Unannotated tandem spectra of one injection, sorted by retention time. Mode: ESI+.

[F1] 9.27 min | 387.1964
  m/z:80.9481; ab:11
  m/z:163.1091; ab:6
  m/z:205.8425; ab:5
  m/z:223.0235; ab:6
  m/z:305.1656; ab:6
  m/z:341.1944; ab:9
  m/z:371.2450; ab:6
  m/z:385.2596; ab:30
  m/z:385.2887; ab:17
  m/z:387.1971; ab:100

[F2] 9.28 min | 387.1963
  m/z:80.9474; ab:9
  m/z:191.1781; ab:4
  m/z:240.9920; ab:4
  m/z:242.9778; ab:6
  m/z:272.0363; ab:4
  m/z:341.1443; ab:5
  m/z:371.2312; ab:7
  m/z:385.2540; ab:64
  m/z:385.2869; ab:23
  m/z:387.1984; ab:100

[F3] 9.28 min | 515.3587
  m/z:89.0593; ab:5
  m/z:136.9715; ab:7
  m/z:181.9444; ab:6
  m/z:182.9960; ab:9
  m/z:190.8978; ab:8
  m/z:208.9163; ab:6
  m/z:279.1359; ab:6
  m/z:474.2609; ab:6
  m/z:513.5055; ab:5
  m/z:515.3571; ab:100

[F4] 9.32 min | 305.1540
  m/z:192.9123; ab:3
  m/z:208.9081; ab:3
  m/z:234.8870; ab:3
  m/z:303.1036; ab:5
  m/z:303.1458; ab:11
  m/z:305.1562; ab:100

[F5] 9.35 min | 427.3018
  m/z:90.9771; ab:10
  m/z:190.8949; ab:6
  m/z:200.8528; ab:5
  m/z:265.2719; ab:4
  m/z:365.1903; ab:6
  m/z:369.1866; ab:4
  m/z:424.4534; ab:5
  m/z:425.1769; ab:5
  m/z:425.2872; ab:4
  m/z:427.3055; ab:100

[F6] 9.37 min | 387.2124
  m/z:89.0563; ab:25
  m/z:157.0182; ab:11
  m/z:184.8922; ab:21
  m/z:220.8812; ab:31
  m/z:254.2186; ab:13
  m/z:283.1506; ab:27
  m/z:341.2014; ab:65
  m/z:371.2309; ab:18
  m/z:385.1443; ab:25
  m/z:385.2508; ab:100

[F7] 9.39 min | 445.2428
  m/z:80.9470; ab:8
  m/z:107.9666; ab:17
  m/z:140.0724; ab:6
  m/z:181.1014; ab:6
  m/z:184.8897; ab:5
  m/z:202.9008; ab:5
  m/z:399.2344; ab:13
  m/z:443.2968; ab:32
  m/z:443.3200; ab:34
  m/z:445.2417; ab:100

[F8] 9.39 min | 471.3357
  m/z:176.0693; ab:52
  m/z:207.0685; ab:44
  m/z:225.0778; ab:44
  m/z:301.8006; ab:41
  m/z:402.0700; ab:41
  m/z:419.0016; ab:39
  m/z:468.2836; ab:41
  m/z:469.2091; ab:41
  m/z:469.2743; ab:100
  m/z:469.3783; ab:83

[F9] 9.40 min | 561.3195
  m/z:82.9475; ab:10
  m/z:226.9476; ab:17
  m/z:304.9860; ab:14
  m/z:329.1812; ab:16
  m/z:445.0477; ab:10
  m/z:520.2650; ab:12
  m/z:543.0214; ab:10
  m/z:559.3738; ab:96
  m/z:559.4477; ab:17
  m/z:559.5217; ab:100

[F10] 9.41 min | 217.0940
  m/z:80.9481; ab:100
  m/z:151.9373; ab:65
  m/z:158.0149; ab:55
  m/z:192.9683; ab:68
  m/z:204.1339; ab:45
  m/z:215.1398; ab:68

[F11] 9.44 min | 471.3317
  m/z:150.1353; ab:5
  m/z:190.9682; ab:6
  m/z:288.0734; ab:5
  m/z:302.9881; ab:6
  m/z:360.9190; ab:5
  m/z:402.9976; ab:6
  m/z:424.4653; ab:7
  m/z:434.3769; ab:5
  m/z:469.3590; ab:7
  m/z:471.3315; ab:100

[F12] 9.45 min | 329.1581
  m/z:90.9731; ab:6
  m/z:133.1031; ab:7
  m/z:178.9792; ab:7
  m/z:207.1210; ab:12
  m/z:225.1830; ab:5
  m/z:254.1207; ab:6
  m/z:263.8917; ab:5
  m/z:283.1440; ab:9
  m/z:327.1781; ab:8
  m/z:329.1564; ab:100

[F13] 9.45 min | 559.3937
  m/z:87.0418; ab:100
  m/z:158.9613; ab:49
  m/z:192.0322; ab:35
  m/z:282.2881; ab:41
  m/z:342.7655; ab:48
  m/z:371.2380; ab:39
  m/z:400.8885; ab:34
  m/z:515.3188; ab:39
  m/z:556.3762; ab:48
  m/z:557.3701; ab:73

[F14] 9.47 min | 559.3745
  m/z:87.0451; ab:27
  m/z:137.9653; ab:7
  m/z:206.1465; ab:11
  m/z:208.9139; ab:7
  m/z:226.1116; ab:7
  m/z:515.3186; ab:14
  m/z:516.3250; ab:9
  m/z:556.3912; ab:7
  m/z:557.3842; ab:11
  m/z:559.3785; ab:100

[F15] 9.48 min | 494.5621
  m/z:87.0452; ab:4
  m/z:90.9791; ab:10
  m/z:158.9631; ab:12
  m/z:175.1381; ab:4
  m/z:326.8636; ab:5
  m/z:426.7953; ab:4
  m/z:426.8223; ab:4
  m/z:435.2829; ab:7
  m/z:450.2880; ab:5
  m/z:494.5673; ab:100

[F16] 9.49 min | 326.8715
  m/z:87.0418; ab:23
  m/z:89.0593; ab:20
  m/z:90.9756; ab:100
  m/z:158.9627; ab:87
  m/z:163.0434; ab:20
  m/z:262.8967; ab:32
  m/z:281.9165; ab:19
  m/z:283.2766; ab:27
  m/z:305.9846; ab:19
  m/z:308.2708; ab:21

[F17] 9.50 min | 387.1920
  m/z:200.1038; ab:4
  m/z:218.9168; ab:4
  m/z:229.1930; ab:4
  m/z:341.1895; ab:9
  m/z:343.2198; ab:4
  m/z:367.9995; ab:5
  m/z:371.2360; ab:7
  m/z:385.2565; ab:15
  m/z:385.2895; ab:12
  m/z:387.1973; ab:100

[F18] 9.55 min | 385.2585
  m/z:82.9476; ab:14
  m/z:153.1280; ab:10
  m/z:177.1225; ab:10
  m/z:208.8892; ab:10
  m/z:283.1480; ab:10
  m/z:339.3591; ab:14
  m/z:341.2003; ab:22
  m/z:369.1857; ab:12
  m/z:383.2767; ab:91
  m/z:385.2528; ab:100

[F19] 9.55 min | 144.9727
  m/z:99.9708; ab:6
  m/z:117.9796; ab:4
  m/z:118.9671; ab:3
  m/z:119.9737; ab:4
  m/z:121.9656; ab:100
  m/z:131.9614; ab:12

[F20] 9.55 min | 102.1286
  m/z:101.0711; ab:42
  m/z:102.0625; ab:5
  m/z:102.0725; ab:7
  m/z:102.0880; ab:10
  m/z:102.1273; ab:100

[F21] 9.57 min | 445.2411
  m/z:107.9639; ab:8
  m/z:176.0353; ab:6
  m/z:183.0610; ab:4
  m/z:231.8922; ab:5
  m/z:295.1784; ab:4
  m/z:299.9035; ab:5
  m/z:341.1931; ab:4
  m/z:399.2378; ab:19
  m/z:443.3026; ab:36
  m/z:445.2420; ab:100

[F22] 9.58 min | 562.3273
  m/z:223.8890; ab:8
  m/z:282.2841; ab:12
  m/z:458.2781; ab:12
  m/z:515.3098; ab:13
  m/z:559.3846; ab:100
  m/z:559.5168; ab:75
  m/z:560.3129; ab:11
  m/z:560.3834; ab:19
  m/z:560.5278; ab:41
  m/z:562.3227; ab:53

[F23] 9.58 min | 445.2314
  m/z:151.0943; ab:15
  m/z:218.9236; ab:16
  m/z:341.1861; ab:32
  m/z:371.2373; ab:17
  m/z:399.1927; ab:16
  m/z:399.2289; ab:28
  m/z:418.3488; ab:18
  m/z:425.3166; ab:16
  m/z:443.2966; ab:100
  m/z:443.3376; ab:40

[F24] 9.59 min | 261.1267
  m/z:143.0876; ab:3
  m/z:147.0841; ab:3
  m/z:172.1147; ab:3
  m/z:180.1058; ab:4
  m/z:225.1409; ab:3
  m/z:230.9923; ab:3
  m/z:235.9085; ab:2
  m/z:251.9049; ab:3
  m/z:259.1233; ab:3
  m/z:261.1301; ab:100

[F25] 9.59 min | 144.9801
  m/z:121.9659; ab:100
  m/z:123.9648; ab:4
  m/z:131.9607; ab:14
  m/z:144.9809; ab:35

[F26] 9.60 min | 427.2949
  m/z:90.9771; ab:100
  m/z:162.9919; ab:38
  m/z:190.9061; ab:27
  m/z:194.9392; ab:45
  m/z:243.1064; ab:60
  m/z:256.9554; ab:32
  m/z:290.2170; ab:33
  m/z:349.1252; ab:28
  m/z:409.3538; ab:34
  m/z:425.3015; ab:33

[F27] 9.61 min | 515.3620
  m/z:222.0987; ab:7
  m/z:243.9376; ab:6
  m/z:256.2776; ab:10
  m/z:317.2127; ab:7
  m/z:457.3322; ab:7
  m/z:467.7486; ab:8
  m/z:468.3573; ab:9
  m/z:469.3170; ab:8
  m/z:513.3580; ab:14
  m/z:515.3558; ab:100

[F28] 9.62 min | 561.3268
  m/z:117.9610; ab:9
  m/z:158.9622; ab:9
  m/z:226.9540; ab:11
  m/z:282.2778; ab:9
  m/z:310.3028; ab:14
  m/z:515.3171; ab:19
  m/z:559.3334; ab:18
  m/z:559.3847; ab:71
  m/z:559.5178; ab:74
  m/z:561.3242; ab:100

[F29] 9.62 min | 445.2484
  m/z:107.9676; ab:10
  m/z:175.1323; ab:6
  m/z:304.9845; ab:5
  m/z:341.1851; ab:7
  m/z:399.2351; ab:16
  m/z:429.2991; ab:5
  m/z:443.2256; ab:5
  m/z:443.3067; ab:20
  m/z:443.3266; ab:25
  m/z:445.2420; ab:100

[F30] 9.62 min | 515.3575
  m/z:80.9535; ab:6
  m/z:148.9867; ab:4
  m/z:190.9004; ab:5
  m/z:242.8531; ab:6
  m/z:244.1539; ab:6
  m/z:244.9907; ab:5
  m/z:245.1290; ab:5
  m/z:445.2415; ab:5
  m/z:468.3678; ab:5
  m/z:515.3572; ab:100

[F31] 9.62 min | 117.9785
  m/z:94.9382; ab:100

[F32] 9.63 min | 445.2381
  m/z:90.9766; ab:6
  m/z:194.0923; ab:6
  m/z:399.2384; ab:13
  m/z:400.2361; ab:7
  m/z:404.1310; ab:5
  m/z:442.9975; ab:6
  m/z:443.2059; ab:6
  m/z:443.2964; ab:26
  m/z:443.3322; ab:21
  m/z:445.2433; ab:100

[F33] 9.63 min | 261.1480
  m/z:90.9742; ab:68
  m/z:124.0856; ab:75
  m/z:231.0271; ab:53
  m/z:232.1672; ab:100
  m/z:238.8769; ab:72
  m/z:242.2527; ab:65

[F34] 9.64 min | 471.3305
  m/z:119.0701; ab:7
  m/z:123.0393; ab:7
  m/z:145.0865; ab:7
  m/z:147.1195; ab:6
  m/z:222.0072; ab:9
  m/z:259.1269; ab:7
  m/z:457.2375; ab:6
  m/z:469.2573; ab:6
  m/z:469.3341; ab:10
  m/z:471.3317; ab:100

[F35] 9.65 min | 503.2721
  m/z:121.0959; ab:18
  m/z:177.0708; ab:20
  m/z:181.0466; ab:17
  m/z:273.1073; ab:17
  m/z:279.1187; ab:17
  m/z:320.8742; ab:24
  m/z:336.9818; ab:25
  m/z:448.7414; ab:19
  m/z:457.2758; ab:26
  m/z:501.3400; ab:100

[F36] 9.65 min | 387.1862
  m/z:86.0636; ab:13
  m/z:89.0556; ab:13
  m/z:90.9779; ab:21
  m/z:96.9282; ab:13
  m/z:168.0593; ab:12
  m/z:252.9691; ab:13
  m/z:317.1154; ab:13
  m/z:323.1777; ab:19
  m/z:341.1935; ab:45
  m/z:385.2599; ab:100

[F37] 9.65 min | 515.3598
  m/z:226.9575; ab:10
  m/z:239.1541; ab:6
  m/z:244.7893; ab:6
  m/z:262.0822; ab:5
  m/z:335.0985; ab:5
  m/z:388.7497; ab:6
  m/z:468.3763; ab:13
  m/z:513.3361; ab:5
  m/z:513.5135; ab:8
  m/z:515.3544; ab:100

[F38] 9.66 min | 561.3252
  m/z:123.0896; ab:6
  m/z:137.0605; ab:7
  m/z:226.9537; ab:8
  m/z:322.9695; ab:7
  m/z:417.0883; ab:6
  m/z:457.2742; ab:11
  m/z:515.3216; ab:19
  m/z:559.3807; ab:63
  m/z:559.5165; ab:36
  m/z:561.3271; ab:100

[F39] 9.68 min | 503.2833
  m/z:80.9418; ab:5
  m/z:82.9424; ab:5
  m/z:132.9749; ab:4
  m/z:228.0132; ab:5
  m/z:268.0157; ab:5
  m/z:378.2976; ab:7
  m/z:446.2383; ab:6
  m/z:475.2789; ab:5
  m/z:501.3502; ab:12
  m/z:503.2796; ab:100

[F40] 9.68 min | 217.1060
  m/z:80.9472; ab:10
  m/z:151.9386; ab:9
  m/z:157.0223; ab:12
  m/z:217.1039; ab:100

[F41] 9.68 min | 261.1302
  m/z:90.9739; ab:10
  m/z:92.9469; ab:5
  m/z:133.0643; ab:4
  m/z:178.9273; ab:4
  m/z:189.0929; ab:6
  m/z:233.8970; ab:4
  m/z:236.8748; ab:3
  m/z:261.1302; ab:100

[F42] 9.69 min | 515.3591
  m/z:135.1003; ab:5
  m/z:146.1061; ab:4
  m/z:158.9663; ab:3
  m/z:179.1185; ab:4
  m/z:233.1510; ab:4
  m/z:347.9923; ab:4
  m/z:430.9971; ab:4
  m/z:512.9219; ab:5
  m/z:513.3664; ab:5
  m/z:515.3569; ab:100

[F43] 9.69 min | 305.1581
  m/z:82.9466; ab:5
  m/z:135.1140; ab:5
  m/z:212.2357; ab:6
  m/z:287.1087; ab:6
  m/z:302.9392; ab:6
  m/z:303.1091; ab:5
  m/z:303.1391; ab:7
  m/z:305.1560; ab:100

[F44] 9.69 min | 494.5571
  m/z:87.0460; ab:37
  m/z:90.9760; ab:42
  m/z:158.9635; ab:100
  m/z:174.9532; ab:24
  m/z:224.0032; ab:30
  m/z:270.3144; ab:27
  m/z:337.2146; ab:23
  m/z:452.2410; ab:24
  m/z:491.5060; ab:23
  m/z:492.5527; ab:31

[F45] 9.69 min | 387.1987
  m/z:80.9466; ab:10
  m/z:82.9432; ab:6
  m/z:157.0137; ab:6
  m/z:243.1205; ab:6
  m/z:284.8151; ab:8
  m/z:329.2067; ab:6
  m/z:341.1942; ab:12
  m/z:371.2237; ab:6
  m/z:385.2580; ab:55
  m/z:387.2009; ab:100

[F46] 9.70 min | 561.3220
  m/z:226.9501; ab:11
  m/z:267.2339; ab:7
  m/z:282.2787; ab:10
  m/z:326.8802; ab:11
  m/z:392.9401; ab:7
  m/z:480.9860; ab:5
  m/z:515.3205; ab:13
  m/z:559.3839; ab:86
  m/z:559.5153; ab:54
  m/z:561.3253; ab:100

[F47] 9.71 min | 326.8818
  m/z:82.9442; ab:12
  m/z:87.0461; ab:35
  m/z:90.9755; ab:65
  m/z:120.9856; ab:13
  m/z:158.9628; ab:100
  m/z:175.9613; ab:14
  m/z:190.8918; ab:12
  m/z:228.8978; ab:11
  m/z:325.2313; ab:12
  m/z:325.3274; ab:12

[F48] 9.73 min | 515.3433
  m/z:154.0596; ab:72
  m/z:293.2626; ab:72
  m/z:346.9552; ab:72
  m/z:347.0800; ab:92
  m/z:367.0009; ab:80
  m/z:469.3673; ab:65
  m/z:472.0443; ab:95
  m/z:512.4006; ab:77
  m/z:512.5126; ab:100
  m/z:513.3373; ab:65

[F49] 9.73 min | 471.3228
  m/z:89.0604; ab:6
  m/z:117.9632; ab:7
  m/z:206.8928; ab:6
  m/z:257.2500; ab:7
  m/z:290.9668; ab:6
  m/z:311.2823; ab:6
  m/z:345.0373; ab:9
  m/z:424.3705; ab:7
  m/z:469.3093; ab:6
  m/z:471.3287; ab:100

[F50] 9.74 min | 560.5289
  m/z:87.0429; ab:100
  m/z:107.9692; ab:31
  m/z:326.8857; ab:28
  m/z:328.8392; ab:29
  m/z:366.0851; ab:28
  m/z:415.8460; ab:28
  m/z:515.3024; ab:58
  m/z:517.3235; ab:34
  m/z:541.0372; ab:35
  m/z:557.4180; ab:35

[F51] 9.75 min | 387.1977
  m/z:82.9433; ab:6
  m/z:87.0446; ab:6
  m/z:148.0771; ab:7
  m/z:218.9220; ab:6
  m/z:311.3664; ab:6
  m/z:339.2550; ab:6
  m/z:341.1878; ab:7
  m/z:347.1690; ab:6
  m/z:385.2596; ab:46
  m/z:387.1996; ab:100

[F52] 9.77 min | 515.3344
  m/z:80.9467; ab:44
  m/z:107.9678; ab:61
  m/z:144.0431; ab:46
  m/z:158.9615; ab:80
  m/z:195.1207; ab:49
  m/z:274.2681; ab:54
  m/z:390.9568; ab:47
  m/z:467.3608; ab:86
  m/z:469.3166; ab:75
  m/z:512.3951; ab:100

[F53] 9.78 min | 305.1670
  m/z:80.9484; ab:42
  m/z:90.9788; ab:76
  m/z:99.0486; ab:76
  m/z:158.9697; ab:52
  m/z:236.8878; ab:44
  m/z:262.9323; ab:35
  m/z:265.0480; ab:34
  m/z:280.9012; ab:39
  m/z:303.1179; ab:100
  m/z:303.1544; ab:75

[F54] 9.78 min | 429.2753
  m/z:85.1003; ab:7
  m/z:90.9760; ab:20
  m/z:115.9605; ab:6
  m/z:179.1007; ab:8
  m/z:198.9889; ab:6
  m/z:258.8773; ab:5
  m/z:359.0583; ab:9
  m/z:415.2527; ab:7
  m/z:427.3020; ab:100
  m/z:429.2815; ab:39

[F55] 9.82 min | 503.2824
  m/z:115.9633; ab:11
  m/z:162.9994; ab:7
  m/z:165.9969; ab:7
  m/z:190.8979; ab:9
  m/z:277.1978; ab:8
  m/z:399.2386; ab:8
  m/z:420.9560; ab:10
  m/z:457.2736; ab:21
  m/z:487.2869; ab:8
  m/z:503.2790; ab:100

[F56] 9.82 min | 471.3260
  m/z:174.9870; ab:8
  m/z:182.7849; ab:5
  m/z:203.0319; ab:6
  m/z:386.9890; ab:6
  m/z:390.9310; ab:5
  m/z:417.2132; ab:7
  m/z:423.3538; ab:7
  m/z:468.2572; ab:9
  m/z:468.3551; ab:13
  m/z:471.3284; ab:100

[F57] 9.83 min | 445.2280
  m/z:107.9640; ab:40
  m/z:225.0002; ab:27
  m/z:234.9877; ab:29
  m/z:278.9981; ab:26
  m/z:331.8975; ab:24
  m/z:341.1960; ab:53
  m/z:353.6900; ab:30
  m/z:399.2404; ab:66
  m/z:443.3018; ab:73
  m/z:443.3333; ab:100

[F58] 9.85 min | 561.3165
  m/z:158.9641; ab:6
  m/z:227.9245; ab:5
  m/z:282.2756; ab:7
  m/z:395.1194; ab:6
  m/z:493.0646; ab:7
  m/z:515.3121; ab:9
  m/z:518.8451; ab:5
  m/z:558.4051; ab:6
  m/z:559.3809; ab:55
  m/z:559.5134; ab:100

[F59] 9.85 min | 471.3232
  m/z:136.1204; ab:5
  m/z:243.2123; ab:6
  m/z:280.9821; ab:5
  m/z:295.9768; ab:6
  m/z:304.9762; ab:5
  m/z:334.8860; ab:5
  m/z:401.1948; ab:5
  m/z:469.2188; ab:5
  m/z:469.3531; ab:6
  m/z:471.3289; ab:100

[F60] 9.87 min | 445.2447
  m/z:107.9744; ab:5
  m/z:150.9336; ab:6
  m/z:210.1200; ab:6
  m/z:228.2236; ab:4
  m/z:383.0806; ab:5
  m/z:390.7233; ab:5
  m/z:399.2403; ab:7
  m/z:443.2950; ab:24
  m/z:443.3397; ab:13
  m/z:445.2404; ab:100

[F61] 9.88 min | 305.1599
  m/z:80.9514; ab:5
  m/z:91.0569; ab:4
  m/z:116.9707; ab:7
  m/z:130.0811; ab:4
  m/z:205.1226; ab:5
  m/z:220.9525; ab:5
  m/z:236.9903; ab:4
  m/z:303.1124; ab:5
  m/z:303.1429; ab:12
  m/z:305.1572; ab:100

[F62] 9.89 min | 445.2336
  m/z:80.9524; ab:18
  m/z:135.0041; ab:18
  m/z:277.0818; ab:20
  m/z:341.4032; ab:23
  m/z:375.9535; ab:33
  m/z:399.1993; ab:23
  m/z:399.2384; ab:33
  m/z:401.0842; ab:24
  m/z:405.0120; ab:27
  m/z:443.3088; ab:100

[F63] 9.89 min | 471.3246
  m/z:101.0616; ab:8
  m/z:228.0279; ab:9
  m/z:301.1399; ab:6
  m/z:318.7838; ab:7
  m/z:324.1200; ab:6
  m/z:386.9789; ab:6
  m/z:423.9667; ab:6
  m/z:469.2598; ab:6
  m/z:469.3223; ab:6
  m/z:471.3298; ab:100

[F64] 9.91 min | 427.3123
  m/z:90.9781; ab:46
  m/z:179.0733; ab:37
  m/z:190.9003; ab:46
  m/z:218.9162; ab:35
  m/z:232.9788; ab:56
  m/z:306.7090; ab:40
  m/z:384.9966; ab:42
  m/z:392.3009; ab:39
  m/z:410.2982; ab:47
  m/z:425.2886; ab:100

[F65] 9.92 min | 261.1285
  m/z:137.0560; ab:5
  m/z:161.0980; ab:5
  m/z:165.1126; ab:4
  m/z:189.0838; ab:5
  m/z:202.8938; ab:4
  m/z:228.0979; ab:4
  m/z:238.8768; ab:4
  m/z:243.8860; ab:3
  m/z:258.9709; ab:4
  m/z:261.1307; ab:100

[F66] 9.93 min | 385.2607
  m/z:80.9497; ab:13
  m/z:82.9435; ab:15
  m/z:138.0609; ab:11
  m/z:147.0410; ab:10
  m/z:216.9227; ab:27
  m/z:252.9366; ab:10
  m/z:323.1528; ab:13
  m/z:341.1970; ab:26
  m/z:383.2220; ab:13
  m/z:383.2804; ab:100

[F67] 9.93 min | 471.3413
  m/z:90.9751; ab:58
  m/z:139.0735; ab:75
  m/z:175.0357; ab:60
  m/z:284.8133; ab:65
  m/z:305.1771; ab:55
  m/z:335.0921; ab:100
  m/z:405.1754; ab:55
  m/z:408.2453; ab:87
  m/z:424.3244; ab:58
  m/z:469.1926; ab:58

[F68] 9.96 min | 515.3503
  m/z:131.9778; ab:4
  m/z:132.1011; ab:4
  m/z:355.1350; ab:4
  m/z:469.3163; ab:6
  m/z:469.3369; ab:7
  m/z:473.2682; ab:4
  m/z:489.8177; ab:8
  m/z:513.2830; ab:6
  m/z:513.3841; ab:8
  m/z:515.3552; ab:100

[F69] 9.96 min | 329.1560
  m/z:90.9752; ab:21
  m/z:108.9784; ab:9
  m/z:190.9712; ab:9
  m/z:191.9038; ab:9
  m/z:195.0018; ab:8
  m/z:203.0676; ab:17
  m/z:212.0500; ab:11
  m/z:253.9046; ab:9
  m/z:273.1082; ab:10
  m/z:329.1585; ab:100

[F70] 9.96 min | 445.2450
  m/z:120.0095; ab:7
  m/z:140.9757; ab:9
  m/z:341.1953; ab:16
  m/z:342.2074; ab:7
  m/z:378.9822; ab:8
  m/z:399.2364; ab:14
  m/z:400.2360; ab:11
  m/z:404.9889; ab:10
  m/z:443.2997; ab:25
  m/z:445.2419; ab:100

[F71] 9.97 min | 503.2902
  m/z:82.9461; ab:47
  m/z:257.9683; ab:45
  m/z:383.1528; ab:55
  m/z:411.2717; ab:75
  m/z:457.2715; ab:100
  m/z:458.2863; ab:100
  m/z:461.0135; ab:52
  m/z:462.9980; ab:72
  m/z:468.0012; ab:53
  m/z:501.3504; ab:70

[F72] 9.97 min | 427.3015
  m/z:82.9452; ab:3
  m/z:90.9764; ab:24
  m/z:258.8970; ab:4
  m/z:297.8963; ab:5
  m/z:355.1245; ab:3
  m/z:362.9217; ab:4
  m/z:372.1871; ab:4
  m/z:380.3249; ab:8
  m/z:387.9867; ab:4
  m/z:427.3053; ab:100

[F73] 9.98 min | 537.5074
  m/z:254.2476; ab:3
  m/z:281.2932; ab:16
  m/z:282.2793; ab:100
  m/z:283.2830; ab:22
  m/z:284.2870; ab:3
  m/z:299.3059; ab:13
  m/z:300.3138; ab:3
  m/z:310.3116; ab:4

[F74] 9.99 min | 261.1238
  m/z:80.9469; ab:100
  m/z:90.9753; ab:38
  m/z:135.0745; ab:59
  m/z:205.0807; ab:57
  m/z:246.0498; ab:51

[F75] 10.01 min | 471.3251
  m/z:90.9736; ab:5
  m/z:147.1187; ab:7
  m/z:304.0760; ab:6
  m/z:333.1593; ab:6
  m/z:345.2343; ab:6
  m/z:401.0055; ab:11
  m/z:409.1926; ab:6
  m/z:448.8763; ab:7
  m/z:469.0247; ab:6
  m/z:471.3299; ab:100

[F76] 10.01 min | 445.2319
  m/z:107.9654; ab:11
  m/z:147.0625; ab:6
  m/z:172.0429; ab:9
  m/z:193.1037; ab:7
  m/z:222.9760; ab:7
  m/z:325.8640; ab:6
  m/z:399.2309; ab:6
  m/z:443.2096; ab:7
  m/z:443.3086; ab:44
  m/z:445.2375; ab:100

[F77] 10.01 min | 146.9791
  m/z:123.9643; ab:100
  m/z:124.0359; ab:5
  m/z:133.9556; ab:20
  m/z:133.9754; ab:8
  m/z:146.9804; ab:40

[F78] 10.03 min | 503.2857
  m/z:222.1346; ab:5
  m/z:230.9792; ab:4
  m/z:296.9961; ab:4
  m/z:298.8580; ab:5
  m/z:401.1757; ab:4
  m/z:501.2407; ab:6
  m/z:501.2865; ab:8
  m/z:501.3395; ab:13
  m/z:501.3864; ab:4
  m/z:503.2860; ab:100

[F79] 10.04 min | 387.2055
  m/z:80.9493; ab:6
  m/z:82.9417; ab:7
  m/z:107.9677; ab:9
  m/z:323.2810; ab:6
  m/z:341.1922; ab:11
  m/z:342.1863; ab:11
  m/z:361.9748; ab:16
  m/z:372.2344; ab:9
  m/z:385.2611; ab:38
  m/z:387.2008; ab:100

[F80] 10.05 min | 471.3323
  m/z:90.9786; ab:5
  m/z:172.8072; ab:6
  m/z:369.1896; ab:8
  m/z:406.1287; ab:6
  m/z:464.0821; ab:5
  m/z:465.9499; ab:4
  m/z:468.5345; ab:5
  m/z:469.3079; ab:4
  m/z:469.3937; ab:5
  m/z:471.3297; ab:100

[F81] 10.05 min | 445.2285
  m/z:82.9464; ab:17
  m/z:90.9780; ab:14
  m/z:119.0820; ab:18
  m/z:176.9892; ab:18
  m/z:177.1191; ab:24
  m/z:186.9088; ab:17
  m/z:226.9556; ab:15
  m/z:277.1082; ab:20
  m/z:400.2368; ab:32
  m/z:443.2957; ab:100

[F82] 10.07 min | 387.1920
  m/z:121.0640; ab:7
  m/z:172.9785; ab:7
  m/z:199.1344; ab:8
  m/z:218.9244; ab:7
  m/z:305.9768; ab:7
  m/z:319.0002; ab:17
  m/z:342.1929; ab:27
  m/z:348.9780; ab:7
  m/z:385.2194; ab:7
  m/z:385.2557; ab:100

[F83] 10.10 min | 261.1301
  m/z:135.0106; ab:7
  m/z:159.9229; ab:7
  m/z:183.1865; ab:6
  m/z:189.0870; ab:5
  m/z:217.1549; ab:5
  m/z:228.8913; ab:9
  m/z:239.9087; ab:7
  m/z:245.1383; ab:5
  m/z:251.9156; ab:5
  m/z:261.1317; ab:100

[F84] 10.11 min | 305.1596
  m/z:150.9800; ab:4
  m/z:154.9801; ab:5
  m/z:213.2396; ab:5
  m/z:236.9894; ab:7
  m/z:250.1394; ab:5
  m/z:288.2076; ab:9
  m/z:290.0983; ab:3
  m/z:303.1346; ab:13
  m/z:305.1562; ab:100

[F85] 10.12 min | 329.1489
  m/z:90.9779; ab:100
  m/z:125.0802; ab:27
  m/z:158.9399; ab:26
  m/z:158.9608; ab:32
  m/z:208.9062; ab:31
  m/z:255.9101; ab:27
  m/z:283.1484; ab:47
  m/z:287.8647; ab:29
  m/z:327.2061; ab:44
  m/z:327.3810; ab:41

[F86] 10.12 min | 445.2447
  m/z:80.9447; ab:5
  m/z:90.9741; ab:7
  m/z:161.1333; ab:6
  m/z:216.9284; ab:5
  m/z:359.1891; ab:5
  m/z:399.2333; ab:8
  m/z:442.3440; ab:5
  m/z:443.2880; ab:14
  m/z:443.3235; ab:14
  m/z:445.2415; ab:100

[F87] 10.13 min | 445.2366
  m/z:90.9759; ab:6
  m/z:223.2408; ab:6
  m/z:269.1020; ab:6
  m/z:280.9438; ab:7
  m/z:311.0120; ab:7
  m/z:399.2391; ab:8
  m/z:400.2456; ab:6
  m/z:442.9820; ab:5
  m/z:443.3076; ab:23
  m/z:445.2396; ab:100

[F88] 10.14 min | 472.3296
  m/z:198.0083; ab:16
  m/z:219.1355; ab:16
  m/z:226.9467; ab:15
  m/z:234.9718; ab:15
  m/z:351.2280; ab:17
  m/z:394.2575; ab:16
  m/z:405.1478; ab:17
  m/z:406.3166; ab:21
  m/z:407.0315; ab:17
  m/z:472.3356; ab:100

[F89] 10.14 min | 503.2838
  m/z:126.0292; ab:7
  m/z:199.0017; ab:8
  m/z:422.9525; ab:12
  m/z:432.9465; ab:7
  m/z:437.1961; ab:7
  m/z:457.2801; ab:14
  m/z:501.2817; ab:8
  m/z:501.3324; ab:17
  m/z:501.3768; ab:11
  m/z:503.2819; ab:100

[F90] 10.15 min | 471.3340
  m/z:107.0659; ab:3
  m/z:216.9200; ab:4
  m/z:263.1318; ab:3
  m/z:402.9527; ab:3
  m/z:425.3262; ab:3
  m/z:426.2847; ab:4
  m/z:446.9905; ab:4
  m/z:468.3708; ab:5
  m/z:469.1892; ab:4
  m/z:471.3289; ab:100

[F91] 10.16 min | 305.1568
  m/z:218.9254; ab:4
  m/z:278.1269; ab:4
  m/z:303.1430; ab:3
  m/z:303.1765; ab:3
  m/z:305.1548; ab:100

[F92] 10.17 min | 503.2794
  m/z:218.9262; ab:5
  m/z:245.0832; ab:5
  m/z:315.1964; ab:4
  m/z:399.2406; ab:6
  m/z:437.2001; ab:5
  m/z:443.1371; ab:5
  m/z:457.2762; ab:15
  m/z:459.0033; ab:5
  m/z:501.3359; ab:6
  m/z:503.2819; ab:100

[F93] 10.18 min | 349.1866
  m/z:107.0509; ab:36
  m/z:147.0037; ab:35
  m/z:227.2010; ab:48
  m/z:244.9551; ab:32
  m/z:260.9566; ab:48
  m/z:276.0304; ab:41
  m/z:282.9733; ab:26
  m/z:292.0934; ab:32
  m/z:333.1652; ab:50
  m/z:347.1671; ab:100

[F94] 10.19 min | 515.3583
  m/z:90.9788; ab:3
  m/z:255.2360; ab:4
  m/z:308.9486; ab:4
  m/z:360.2230; ab:3
  m/z:375.2337; ab:4
  m/z:422.8603; ab:4
  m/z:468.3707; ab:5
  m/z:469.3572; ab:3
  m/z:513.3831; ab:3
  m/z:515.3516; ab:100

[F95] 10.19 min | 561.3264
  m/z:87.0490; ab:4
  m/z:324.0046; ab:4
  m/z:325.3271; ab:4
  m/z:459.1912; ab:4
  m/z:515.3239; ab:8
  m/z:543.4791; ab:4
  m/z:559.3245; ab:8
  m/z:559.3818; ab:54
  m/z:559.5191; ab:100
  m/z:561.3233; ab:71

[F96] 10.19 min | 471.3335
  m/z:127.1448; ab:4
  m/z:133.0887; ab:4
  m/z:208.9071; ab:4
  m/z:325.9472; ab:6
  m/z:404.9789; ab:4
  m/z:427.7981; ab:4
  m/z:468.2663; ab:5
  m/z:468.3693; ab:4
  m/z:469.7971; ab:4
  m/z:471.3282; ab:100

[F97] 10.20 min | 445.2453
  m/z:118.9698; ab:6
  m/z:169.0358; ab:6
  m/z:226.9464; ab:6
  m/z:238.9032; ab:7
  m/z:341.1935; ab:11
  m/z:377.0219; ab:6
  m/z:399.2279; ab:14
  m/z:443.1936; ab:10
  m/z:443.2987; ab:30
  m/z:445.2415; ab:100

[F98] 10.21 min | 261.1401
  m/z:90.9727; ab:100
  m/z:162.1013; ab:84
  m/z:168.9423; ab:77
  m/z:193.0417; ab:84
  m/z:207.9758; ab:65
  m/z:222.9772; ab:84
  m/z:230.8701; ab:84
  m/z:256.8895; ab:52

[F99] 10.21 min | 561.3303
  m/z:361.1605; ab:4
  m/z:409.8416; ab:4
  m/z:469.3195; ab:6
  m/z:491.4005; ab:4
  m/z:515.3218; ab:11
  m/z:516.3240; ab:5
  m/z:558.3715; ab:5
  m/z:559.3821; ab:72
  m/z:559.5181; ab:100
  m/z:561.3229; ab:96

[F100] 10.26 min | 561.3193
  m/z:89.0619; ab:4
  m/z:90.9780; ab:5
  m/z:282.2674; ab:4
  m/z:519.3004; ab:4
  m/z:558.4068; ab:4
  m/z:559.3162; ab:9
  m/z:559.3806; ab:75
  m/z:559.4474; ab:5
  m/z:559.5171; ab:100
  m/z:561.3256; ab:64

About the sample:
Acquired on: maXis
Study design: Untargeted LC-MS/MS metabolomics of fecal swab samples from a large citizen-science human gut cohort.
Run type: blank
Project: AmericanGut3K dataset
Tags: Fecal
MassIVE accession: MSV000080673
